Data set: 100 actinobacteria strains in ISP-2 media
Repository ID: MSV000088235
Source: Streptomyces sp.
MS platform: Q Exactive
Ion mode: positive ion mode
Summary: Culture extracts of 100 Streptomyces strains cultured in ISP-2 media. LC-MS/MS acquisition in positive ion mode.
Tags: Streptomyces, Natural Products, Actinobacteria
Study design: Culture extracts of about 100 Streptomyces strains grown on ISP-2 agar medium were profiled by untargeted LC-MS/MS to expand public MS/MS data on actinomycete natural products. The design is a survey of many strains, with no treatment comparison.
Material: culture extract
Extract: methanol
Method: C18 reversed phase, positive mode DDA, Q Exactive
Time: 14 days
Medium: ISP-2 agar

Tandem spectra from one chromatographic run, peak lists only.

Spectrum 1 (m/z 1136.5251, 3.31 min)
155.0817 ... 10 / 284.1245 ... 71 / 312.1557 ... 12 / 369.2138 ... 26 / 397.2086 ... 71 / 429.2335 ... 10
468.2825 ... 15 / 496.2773 ... 45 / 610.3198 ... 12 / 625.3193 ... 19 / 709.3882 ... 13 / 825.4361 ... 100
826.4390 ... 21 / 923.4133 ... 22

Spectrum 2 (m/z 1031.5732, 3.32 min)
313.1877 ... 34 / 341.1826 ... 35 / 370.1727 ... 40 / 396.2247 ... 36 / 414.2352 ... 35 / 481.2411 ... 43
483.2565 ... 41 / 499.2517 ... 44 / 552.2781 ... 39 / 570.2890 ... 100 / 683.3733 ... 65 / 754.4106 ... 66
811.4333 ... 48 / 1031.5684 ... 38

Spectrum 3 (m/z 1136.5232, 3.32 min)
201.1236 ... 11 / 284.1244 ... 71 / 312.1562 ... 10 / 369.2137 ... 26 / 397.2088 ... 75 / 429.2351 ... 12
468.2833 ... 13 / 496.2773 ... 42 / 610.3204 ... 14 / 625.3202 ... 14 / 709.3887 ... 10 / 825.4363 ... 100
826.4392 ... 23 / 923.4117 ... 22

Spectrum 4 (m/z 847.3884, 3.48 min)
130.0501 ... 4 / 147.0765 ... 13 / 160.0428 ... 4 / 245.0775 ... 4 / 260.1610 ... 12 / 289.0856 ... 17
386.1023 ... 8 / 404.1127 ... 100 / 405.1160 ... 8 / 447.1546 ... 10 / 457.1393 ... 7 / 475.1499 ... 88
476.1529 ... 10 / 588.2340 ... 6

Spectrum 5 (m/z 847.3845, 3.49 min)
130.0501 ... 3 / 147.0766 ... 12 / 160.0430 ... 5 / 245.0772 ... 5 / 260.1606 ... 11 / 289.0857 ... 16
386.1013 ... 8 / 404.1127 ... 100 / 405.1159 ... 7 / 447.1553 ... 7 / 457.1389 ... 5 / 475.1501 ... 95
476.1536 ... 9 / 588.2336 ... 8

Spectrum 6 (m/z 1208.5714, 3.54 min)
283.1408 ... 2 / 302.1515 ... 2 / 397.1845 ... 2 / 412.1161 ... 3 / 440.2266 ... 3 / 477.2299 ... 2
512.2104 ... 15 / 513.2109 ... 2 / 592.2363 ... 2 / 879.4368 ... 2 / 907.4268 ... 2 / 968.5034 ... 3
1022.4921 ... 4 / 1208.5706 ... 100

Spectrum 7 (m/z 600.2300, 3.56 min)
215.0819 ... 100 / 216.0856 ... 7 / 229.1547 ... 3 / 232.1084 ... 7 / 233.0924 ... 7 / 260.1033 ... 13
331.1772 ... 4 / 359.1718 ... 3 / 368.1248 ... 7 / 396.1196 ... 88 / 397.1229 ... 12 / 464.2148 ... 3
467.1937 ... 2 / 495.1922 ... 2

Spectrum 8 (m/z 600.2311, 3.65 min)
216.1134 ... 15 / 217.0974 ... 5 / 231.0766 ... 100 / 232.0802 ... 7 / 248.1032 ... 2 / 260.1031 ... 3
276.0981 ... 14 / 347.1717 ... 4 / 352.1297 ... 3 / 368.1245 ... 8 / 375.1665 ... 3 / 396.1194 ... 93
397.1227 ... 14 / 480.2094 ... 4

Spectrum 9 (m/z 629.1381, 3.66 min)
131.0452 ... 7 / 133.0860 ... 11 / 177.0330 ... 12 / 314.0815 ... 55 / 316.0972 ... 8 / 317.1048 ... 9
318.1128 ... 82 / 319.1162 ... 9 / 344.0921 ... 17 / 345.0997 ... 19 / 348.0692 ... 12 / 376.0643 ... 18
417.1086 ... 100 / 418.1130 ... 22

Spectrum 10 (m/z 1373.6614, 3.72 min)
167.0815 ... 10 / 212.1032 ... 37 / 229.1549 ... 100 / 419.1929 ... 5 / 440.2507 ... 38 / 498.2003 ... 5
516.2098 ... 10 / 534.2199 ... 31 / 553.3352 ... 7 / 605.2559 ... 7 / 647.3032 ... 9 / 821.3307 ... 5
916.4014 ... 9 / 934.4168 ... 15

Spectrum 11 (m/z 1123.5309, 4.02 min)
286.1404 ... 8 / 300.1019 ... 10 / 318.1122 ... 35 / 343.1620 ... 6 / 385.2087 ... 4 / 389.1494 ... 100
390.1526 ... 8 / 399.2251 ... 5 / 488.2182 ... 67 / 489.2207 ... 7 / 545.2404 ... 9 / 642.2563 ... 8
660.2683 ... 11 / 773.3491 ... 5

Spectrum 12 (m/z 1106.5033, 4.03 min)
272.1242 ... 3 / 286.1402 ... 6 / 300.1016 ... 13 / 318.1122 ... 41 / 343.1619 ... 6 / 385.2081 ... 3
389.1494 ... 100 / 390.1526 ... 8 / 399.2231 ... 4 / 488.2181 ... 52 / 489.2211 ... 6 / 545.2391 ... 6
642.2554 ... 7 / 660.2683 ... 5

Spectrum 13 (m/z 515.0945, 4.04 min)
289.0860 ... 4 / 303.0892 ... 3 / 304.0970 ... 36 / 305.0634 ... 4 / 305.1004 ... 4 / 316.0971 ... 16
317.1048 ... 93 / 318.1122 ... 100 / 319.1197 ... 52 / 320.1236 ... 6 / 350.0847 ... 24 / 351.0879 ... 3
361.0946 ... 21 / 362.0983 ... 3

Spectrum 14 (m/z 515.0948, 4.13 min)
231.0768 ... 6 / 232.0803 ... 5 / 303.0902 ... 4 / 304.0972 ... 36 / 305.0641 ... 4 / 305.1002 ... 4
316.0974 ... 16 / 317.1051 ... 97 / 318.1127 ... 100 / 319.1204 ... 51 / 320.1242 ... 6 / 350.0850 ... 22
361.0950 ... 23 / 397.1233 ... 3

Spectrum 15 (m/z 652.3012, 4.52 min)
120.0809 ... 9 / 166.0867 ... 18 / 201.1236 ... 15 / 229.1186 ... 37 / 231.1166 ... 21 / 241.1008 ... 12
259.1114 ... 100 / 281.1138 ... 16 / 327.2896 ... 7 / 328.1871 ... 8 / 340.0949 ... 70 / 341.0980 ... 11
372.1957 ... 13 / 419.1390 ... 10

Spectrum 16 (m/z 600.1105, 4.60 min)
130.0501 ... 3 / 148.0065 ... 3 / 179.9786 ... 2 / 314.0816 ... 6 / 316.0970 ... 2 / 317.1050 ... 28
318.1128 ... 100 / 319.1160 ... 12 / 344.0924 ... 2 / 345.1000 ... 22 / 346.1034 ... 3 / 348.0694 ... 5
417.1087 ... 7 / 418.1139 ... 2

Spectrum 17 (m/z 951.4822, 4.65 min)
340.0953 ... 1 / 689.4048 ... 4 / 735.4134 ... 1 / 760.4425 ... 2 / 832.4254 ... 16 / 833.4308 ... 2
850.4356 ... 19 / 851.4379 ... 4 / 889.4871 ... 5 / 890.4905 ... 2 / 907.4556 ... 3 / 933.4742 ... 4
934.4739 ... 1 / 951.4839 ... 100

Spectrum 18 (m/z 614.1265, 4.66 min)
162.0220 ... 24 / 314.0814 ... 21 / 316.0972 ... 3 / 317.1048 ... 21 / 318.1125 ... 100 / 319.1159 ... 13
343.0841 ... 4 / 344.0918 ... 6 / 345.0997 ... 31 / 346.1031 ... 4 / 348.0691 ... 11 / 376.0640 ... 12
417.1083 ... 26 / 418.1132 ... 6

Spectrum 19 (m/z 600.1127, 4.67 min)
117.9958 ... 2 / 130.0500 ... 2 / 148.0064 ... 3 / 314.0815 ... 6 / 316.0972 ... 3 / 317.1050 ... 24
318.1127 ... 100 / 319.1163 ... 12 / 344.0909 ... 3 / 345.0999 ... 22 / 346.1037 ... 3 / 348.0693 ... 5
376.0640 ... 2 / 417.1085 ... 9

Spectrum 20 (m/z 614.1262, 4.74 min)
162.0221 ... 24 / 314.0815 ... 21 / 316.0972 ... 3 / 317.1049 ... 23 / 318.1128 ... 100 / 319.1160 ... 12
343.0851 ... 3 / 344.0921 ... 6 / 345.0999 ... 31 / 346.1038 ... 4 / 348.0693 ... 12 / 376.0642 ... 13
417.1085 ... 23 / 418.1137 ... 6

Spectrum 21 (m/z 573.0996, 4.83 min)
178.0171 ... 9 / 304.0973 ... 6 / 316.0973 ... 1 / 317.1049 ... 6 / 318.1129 ... 100 / 319.1178 ... 16
320.1241 ... 1 / 345.1002 ... 1 / 348.0692 ... 2 / 361.0948 ... 12 / 362.0981 ... 2 / 363.1103 ... 1

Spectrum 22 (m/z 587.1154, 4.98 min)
192.0327 ... 11 / 304.0970 ... 8 / 305.1005 ... 1 / 316.0974 ... 2 / 317.1047 ... 8 / 318.1128 ... 100
319.1182 ... 20 / 320.1237 ... 1 / 348.0689 ... 2 / 348.0875 ... 1 / 350.0848 ... 2 / 361.0948 ... 18
362.0988 ... 2 / 363.1111 ... 1

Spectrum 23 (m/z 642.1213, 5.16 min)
130.0499 ... 3 / 190.0170 ... 4 / 203.9787 ... 6 / 221.9892 ... 1 / 304.0970 ... 3 / 314.0812 ... 2
316.0971 ... 4 / 317.1051 ... 39 / 318.1128 ... 100 / 319.1164 ... 12 / 345.0998 ... 15 / 346.1030 ... 2
348.0697 ... 7 / 417.1095 ... 3

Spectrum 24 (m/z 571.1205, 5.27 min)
304.0967 ... 10 / 312.1021 ... 33 / 330.1128 ... 31 / 332.1284 ... 45 / 340.0972 ... 10 / 348.0869 ... 15
358.1076 ... 23 / 362.0848 ... 63 / 363.0912 ... 21 / 364.1004 ... 100 / 365.1037 ... 12 / 376.1182 ... 11
390.0800 ... 13 / 408.0905 ... 20

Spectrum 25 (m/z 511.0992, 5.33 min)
316.0971 ... 7 / 317.1049 ... 100 / 318.1083 ... 13 / 348.0692 ... 36 / 349.0725 ... 5 / 382.0571 ... 2
511.0998 ... 1

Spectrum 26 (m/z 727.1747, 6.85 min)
272.0834 ... 17 / 274.0627 ... 27 / 275.0702 ... 12 / 290.0398 ... 22 / 292.0970 ... 12 / 293.1048 ... 38
298.0866 ... 12 / 307.0426 ... 29 / 316.0971 ... 98 / 317.1035 ... 24 / 318.1125 ... 24 / 333.0583 ... 15
344.0921 ... 100 / 345.0957 ... 14

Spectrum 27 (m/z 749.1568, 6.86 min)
123.0416 ... 3 / 123.0805 ... 6 / 286.0595 ... 4 / 316.0967 ... 4 / 317.1043 ... 6 / 318.1115 ... 3
331.0403 ... 7 / 339.0868 ... 15 / 340.0948 ... 52 / 341.0979 ... 6 / 366.0741 ... 49 / 367.0774 ... 5
441.1061 ... 100 / 442.1097 ... 13

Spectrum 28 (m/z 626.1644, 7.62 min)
272.0833 ... 9 / 274.0627 ... 100 / 275.0702 ... 14 / 279.0478 ... 23 / 289.0323 ... 18 / 289.0863 ... 13
292.0969 ... 20 / 293.1048 ... 33 / 304.0971 ... 63 / 305.1005 ... 9 / 307.0428 ... 73 / 318.1129 ... 43
319.1206 ... 36 / 335.0740 ... 13

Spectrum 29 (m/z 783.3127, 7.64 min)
127.0867 ... 2 / 145.0973 ... 3 / 339.2647 ... 3 / 399.0517 ... 68 / 400.0546 ... 6 / 401.0674 ... 4
417.0620 ... 2 / 427.0466 ... 14 / 428.0502 ... 2 / 445.0572 ... 100 / 446.0601 ... 11 / 638.2405 ... 2
765.3041 ... 1 / 783.3145 ... 22

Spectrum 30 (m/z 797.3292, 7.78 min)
127.0866 ... 2 / 145.0974 ... 3 / 339.0299 ... 2 / 339.2650 ... 3 / 357.0409 ... 2 / 413.0673 ... 71
414.0704 ... 8 / 415.0838 ... 4 / 441.0621 ... 15 / 442.0666 ... 2 / 459.0728 ... 100 / 460.0760 ... 12
652.2549 ... 2 / 797.3299 ... 24
